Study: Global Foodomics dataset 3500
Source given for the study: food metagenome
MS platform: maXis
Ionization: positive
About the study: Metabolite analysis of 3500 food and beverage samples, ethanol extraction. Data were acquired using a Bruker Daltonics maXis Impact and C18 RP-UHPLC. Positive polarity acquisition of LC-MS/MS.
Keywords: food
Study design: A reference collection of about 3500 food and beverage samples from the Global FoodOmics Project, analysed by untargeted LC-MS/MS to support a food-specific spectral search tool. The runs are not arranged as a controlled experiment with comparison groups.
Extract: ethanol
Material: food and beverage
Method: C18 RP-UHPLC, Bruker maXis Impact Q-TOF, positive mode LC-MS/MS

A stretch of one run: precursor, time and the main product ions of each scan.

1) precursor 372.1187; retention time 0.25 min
85.0297 [94]
111.0297 [50]
123.0274 [82]
127.0410 [61]
129.0301 [55]
143.0475 [62]
144.0328 [59]
147.0406 [199]
148.0482 [75]
153.0383 [152]
155.0193 [71]
156.0437 [57]
161.0280 [94]
162.0443 [114]
173.0278 [180]
174.0469 [106]
175.0430 [56]
183.0497 [334]
184.0597 [80]
185.0315 [90]
192.0557 [1000]
193.0632 [339]
194.0635 [58]
203.0381 [102]
205.0406 [62]
215.0427 [90]
221.0525 [86]
223.0665 [96]
239.0610 [85]
245.0477 [55]
263.0593 [67]

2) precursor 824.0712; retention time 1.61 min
200.2367 [204]
201.2429 [38]
203.0526 [1000]
204.0581 [86]
205.0578 [28]
643.9372 [43]
644.0120 [394]
645.0162 [76]

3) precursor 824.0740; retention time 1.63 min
200.2372 [182]
203.0529 [1000]
204.0562 [139]
205.0667 [37]
644.0115 [514]
645.0117 [63]
747.0186 [36]

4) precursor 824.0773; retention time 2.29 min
200.2380 [225]
201.2415 [58]
203.0522 [1000]
204.0556 [91]
644.0116 [499]
645.0069 [167]

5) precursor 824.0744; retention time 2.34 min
200.2390 [248]
201.2419 [51]
203.0529 [1000]
204.0556 [81]
205.0613 [37]
643.9531 [45]
644.0114 [405]
645.0096 [67]

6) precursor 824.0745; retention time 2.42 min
200.2368 [214]
201.2407 [31]
203.0528 [1000]
204.0560 [85]
205.0629 [56]
644.0118 [334]
645.0167 [66]

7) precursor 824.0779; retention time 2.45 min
200.2385 [399]
201.2461 [55]
203.0529 [1000]
204.0565 [133]
205.0698 [48]
644.0100 [419]
645.0140 [63]

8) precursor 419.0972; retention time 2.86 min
113.0233 [80]
116.9884 [56]
135.0442 [58]
139.0387 [1000]
140.0401 [78]
149.0231 [195]
151.0396 [635]
152.0400 [80]
163.0388 [187]
165.0530 [72]
175.0371 [51]
181.0535 [70]
198.9925 [57]
200.9890 [110]
205.0503 [112]
209.0435 [73]
217.0524 [52]
221.0198 [180]
233.0418 [163]
238.9854 [216]
240.9832 [196]
251.0538 [209]
263.0543 [94]
319.0804 [82]

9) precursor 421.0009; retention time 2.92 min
113.0216 [49]
123.0028 [72]
137.0598 [50]
139.0399 [719]
145.0037 [69]
149.0240 [198]
151.0392 [1000]
152.0408 [94]
155.0342 [45]
163.0389 [214]
165.0179 [58]
165.0566 [50]
179.0347 [43]
181.0479 [92]
189.0053 [47]
191.0360 [56]
193.0537 [71]
200.9934 [108]
202.9814 [63]
205.0123 [51]
205.0482 [78]
209.0453 [84]
219.0204 [62]
221.0180 [538]
223.0157 [128]
233.0417 [63]
235.0560 [52]
238.9833 [438]
240.9805 [415]
251.0551 [409]
319.0773 [66]
419.0040 [474]
421.0015 [447]

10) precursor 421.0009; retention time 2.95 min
113.0225 [66]
123.0052 [32]
135.0448 [43]
139.0394 [1000]
140.0402 [105]
149.0224 [129]
151.0390 [973]
152.0434 [95]
163.0398 [228]
165.0080 [31]
165.0554 [59]
165.0885 [37]
181.0473 [68]
191.0327 [100]
193.0488 [29]
200.9934 [37]
203.0086 [35]
205.0483 [137]
209.0468 [47]
219.0213 [39]
221.0193 [325]
223.0137 [96]
223.0619 [33]
233.0448 [101]
236.9833 [35]
237.0242 [33]
238.9841 [215]
240.9815 [207]
242.9738 [30]
251.0554 [425]
252.0571 [31]
263.0542 [55]
301.0716 [56]
319.0794 [82]
419.0048 [300]
421.0026 [272]

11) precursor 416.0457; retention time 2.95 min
85.0299 [382]
117.0124 [84]
121.0034 [131]
123.0055 [91]
127.0400 [167]
133.0058 [107]
135.0428 [79]
139.0378 [886]
145.0032 [107]
149.0237 [189]
151.0390 [1000]
152.0427 [78]
163.0147 [347]
163.0386 [307]
165.0155 [70]
177.0071 [102]
180.9837 [135]
181.0259 [78]
181.0521 [149]
182.9805 [78]
191.0340 [151]
198.9918 [633]
200.9915 [349]
205.0511 [143]
218.0173 [78]
219.0191 [201]
221.0189 [217]
233.0469 [92]
236.9836 [74]
237.0291 [186]
238.9839 [385]
251.0540 [523]
254.9938 [75]
263.0512 [81]
301.0717 [74]
309.0031 [80]

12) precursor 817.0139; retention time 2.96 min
163.0130 [14]
200.2378 [15]
221.0188 [73]
223.0175 [23]
238.9842 [76]
240.9818 [44]
242.9820 [10]
251.0549 [30]
416.9949 [14]
417.9931 [13]
419.0037 [1000]
419.0954 [20]
420.0087 [157]
421.0009 [880]
422.0047 [115]
422.9981 [215]
424.0052 [26]
424.9965 [14]
